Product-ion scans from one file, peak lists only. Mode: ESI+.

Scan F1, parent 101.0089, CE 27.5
101.0088 100
88.0239 6
84.0119 7
83.0155 22
82.9985 9
82.0145 6
79.0187 13
59.9994 5
56.9658 35

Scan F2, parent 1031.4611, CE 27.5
527.2253 100
181.0859 5
151.0753 6

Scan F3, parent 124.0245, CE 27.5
119.0191 100
101.0087 44
82.9984 4

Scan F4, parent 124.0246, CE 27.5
120.0198 4
119.0191 100
101.0088 36

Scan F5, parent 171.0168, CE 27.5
149.8645 13
125.0713 25
112.8962 100
98.0803 15
96.9222 30
96.0687 53

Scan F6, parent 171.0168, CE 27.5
171.0167 33
125.0713 44
112.8961 93
101.0093 34
97.0720 30
96.0688 100
70.0889 72
69.0593 27

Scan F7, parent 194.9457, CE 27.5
94.9301 100

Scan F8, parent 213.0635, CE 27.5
213.0627 100
156.0191 17
155.0184 17
140.0682 98
136.9400 24
116.0707 15
114.8929 62
112.8958 48
85.0292 13
70.0659 85
56.9655 20

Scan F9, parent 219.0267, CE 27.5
219.0278 100
201.0786 89
200.0761 30
118.0868 35
106.9427 20
102.0920 63
94.9303 36
74.0970 30
58.0659 37

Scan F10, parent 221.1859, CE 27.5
104.1074 100

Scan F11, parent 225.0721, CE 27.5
220.0216 7
219.0200 45
217.0413 5
207.0655 4
202.0562 6
202.0378 4
184.0439 6
179.0399 26
178.0111 4
177.0095 47
161.0296 20
160.0457 12
158.9992 4
142.0350 37
137.0296 25
119.0192 100
101.0088 29

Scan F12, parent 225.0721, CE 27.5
222.0538 4
220.0210 13
219.0196 19
202.0593 12
193.0549 9
190.0059 5
184.0476 6
179.0401 42
177.0090 20
161.0298 22
160.0457 12
142.0350 63
137.0297 17
124.0245 6
119.0191 100
101.0088 37
98.9758 11
97.0291 6
73.0290 8
70.0509 6

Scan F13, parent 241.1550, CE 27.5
241.1546 100
196.0971 5
134.9966 16
116.9863 52
98.9759 88
84.0814 9
58.0660 17
56.9657 13

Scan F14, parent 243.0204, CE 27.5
243.0200 42
225.0088 8
220.0208 8
219.0202 100
217.0410 14
201.0091 10
177.0096 86
158.9990 11
137.0297 8
134.9970 8
119.0193 46
116.9863 16
104.1075 8
101.0089 18
98.9759 25
56.9657 5

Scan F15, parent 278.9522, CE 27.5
261.0460 24
203.0401 11
191.0399 5
189.0246 5
177.0248 25
173.0300 7
161.0297 100
159.0141 8
149.0233 24
143.0191 44
137.0298 10
136.9404 35
131.0192 12
119.0193 87
118.0868 10
113.0086 5
101.0089 52
82.9984 4

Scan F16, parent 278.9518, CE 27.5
278.9514 6
237.0285 5
219.0175 8
207.0172 8
189.0070 18
177.0071 36
170.9961 10
162.1124 4
158.9964 33
149.0233 81
146.9966 4
136.9402 100
134.9966 6
128.9858 11
118.0865 21
116.9862 29
110.9756 15
98.9758 68
94.9302 5
70.0659 8
57.0708 10
56.9656 5

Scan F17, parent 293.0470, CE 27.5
270.0307 8
261.0303 4
248.0162 7
247.0149 100
229.0038 8
219.0198 11
203.0251 19
177.0094 27
116.9863 4
98.9758 7

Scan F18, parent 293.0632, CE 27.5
293.0631 100
194.0429 2
191.9822 2
176.0109 37
175.1191 5
156.0419 5
139.8230 1
132.0209 18
118.0864 17

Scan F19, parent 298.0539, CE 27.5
261.0306 5
156.0420 100
140.0681 5

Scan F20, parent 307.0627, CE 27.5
262.0319 9
261.0305 100
243.0200 12
219.0199 18
177.0095 10
119.0191 6

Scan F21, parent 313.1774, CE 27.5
313.1772 100
270.8109 1
124.0490 1
50.9588 1

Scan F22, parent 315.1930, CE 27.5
315.1929 100
177.8885 1
98.9757 1
74.9617 1
72.8931 1

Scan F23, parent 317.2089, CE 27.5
317.2089 100
234.9747 1
69.9667 2

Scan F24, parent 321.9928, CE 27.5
321.9927 5
299.9777 4
298.9766 41
256.9661 8
242.0359 5
220.0210 10
219.0199 100
201.0092 8
177.0094 10

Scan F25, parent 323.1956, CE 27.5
323.1956 100
291.2321 1
219.0787 1
179.1428 2
135.1175 1
121.1019 1
119.0857 1
107.0857 1
105.0703 1
95.0860 1
93.0705 1
91.0546 1
86.9428 1
83.0500 1
81.0706 2
79.0549 2
67.0549 2
55.0549 1
54.0422 1

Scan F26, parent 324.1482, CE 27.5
324.1493 13
302.1362 4
301.1321 100
293.1178 4
292.1208 8
287.1165 36
283.1215 38
280.1230 5
275.1165 27
269.1060 78
257.1060 60
251.0941 10
242.0832 5
239.0958 9
231.0903 10
213.0792 10
199.0282 5
195.0402 4
185.0125 5
175.0757 5
171.0330 4
163.0753 15
151.0753 7
137.0595 5
131.0493 6
128.9860 7
121.0652 5
110.9753 5
103.0547 5
93.0706 8
91.0545 5
81.0705 5
79.0550 4
70.0659 4
67.0550 6
56.9656 11

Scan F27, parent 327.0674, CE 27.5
327.0670 80
303.0087 14
284.9977 15
255.0460 11
250.9749 7
243.0457 9
237.0352 6
233.0505 24
232.9646 16
231.0461 42
227.0512 6
225.0355 33
215.0383 7
214.9539 7
213.0355 83
207.0249 8
195.0249 13
190.0370 6
189.0355 100
185.0294 17
174.9920 13
173.0294 23
171.0250 53
167.0185 5
161.0296 17
157.0345 13
155.0188 15
153.0145 6
143.0190 7
131.0190 26
119.0191 31
113.0086 16
101.0087 19
98.9846 94
70.0296 10
57.0343 6

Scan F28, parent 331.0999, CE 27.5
331.1002 47
176.9890 11
174.9923 5
98.9846 100

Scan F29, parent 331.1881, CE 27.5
331.1882 100
267.0910 1
217.0759 1
185.0481 1
176.9893 1
174.9928 1
98.9847 19
56.9657 2

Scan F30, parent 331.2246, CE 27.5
331.2245 100
304.9358 1
176.9905 1
98.9848 8
97.0248 1
81.0706 1
72.0814 1
69.0997 2
57.0706 1

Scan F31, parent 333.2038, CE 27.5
333.2037 100
297.8915 1
289.2155 1
236.1993 1
182.1525 1
165.1274 2
119.0861 1
109.0646 1
98.9843 1
93.0705 1
81.0704 1
72.0451 2
70.9711 1
67.0552 1

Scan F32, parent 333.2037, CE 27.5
333.2033 100
263.1271 1
215.8975 1
158.1712 1

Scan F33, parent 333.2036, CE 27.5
333.2035 100
263.1235 1
242.2483 1
88.0762 1

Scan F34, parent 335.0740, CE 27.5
335.0738 100
293.1061 3
293.0425 3
275.0977 4
222.0188 3
219.0196 5
215.0943 3
185.0668 3
173.0660 3
151.1938 2
116.9856 3
109.9884 3
98.9756 4
86.0971 9
72.0815 3
63.0678 2
55.0645 2

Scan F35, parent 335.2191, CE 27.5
335.2187 100
317.2082 2
81.0705 1
69.5740 2

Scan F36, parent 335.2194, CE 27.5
335.2191 100
317.2466 1
98.2325 1
69.6440 1

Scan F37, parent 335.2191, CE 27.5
335.2190 100
243.2520 1
88.0766 1

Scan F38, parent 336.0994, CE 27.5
336.0986 100
321.0753 7
320.0676 3
319.0959 1
307.0950 1
306.0875 6
305.0805 12
304.0722 1
303.0645 1
293.0804 7
292.0723 6
291.0647 4
290.0571 1
279.0976 1
278.0936 9
278.0578 2
277.0854 2
276.0765 1
275.0699 6
264.0751 1
263.0700 13
262.0622 4
261.0542 1
247.0751 4
245.0592 2
236.0792 1
235.0751 14
234.0671 3
233.0594 1
219.0801 1
218.0721 1
217.0647 2
207.0802 3
205.0644 1
189.0697 2
179.0852 1

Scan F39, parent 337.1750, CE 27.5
337.1749 100
173.0555 1
165.0916 1

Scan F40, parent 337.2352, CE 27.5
337.2348 100
322.0797 5
321.0716 2
319.0960 2
307.0910 4
306.0844 7
304.0717 3
294.0837 4
293.0772 4
292.0687 3
291.0644 1
279.0983 6
278.0926 2
276.0748 3
264.0742 7
263.0677 4
248.0814 3
247.0792 1
236.0786 8
235.0733 3
220.0849 1
218.0680 1
217.0651 1
208.0836 2
190.0732 1
81.0705 1
68.0620 1
55.0185 1

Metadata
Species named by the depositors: Rostellularia procumbens
Acquired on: Q Exactive
Dataset: Reference metabolome of Rostellularia procumbens, several tissues, redundant spectra removed
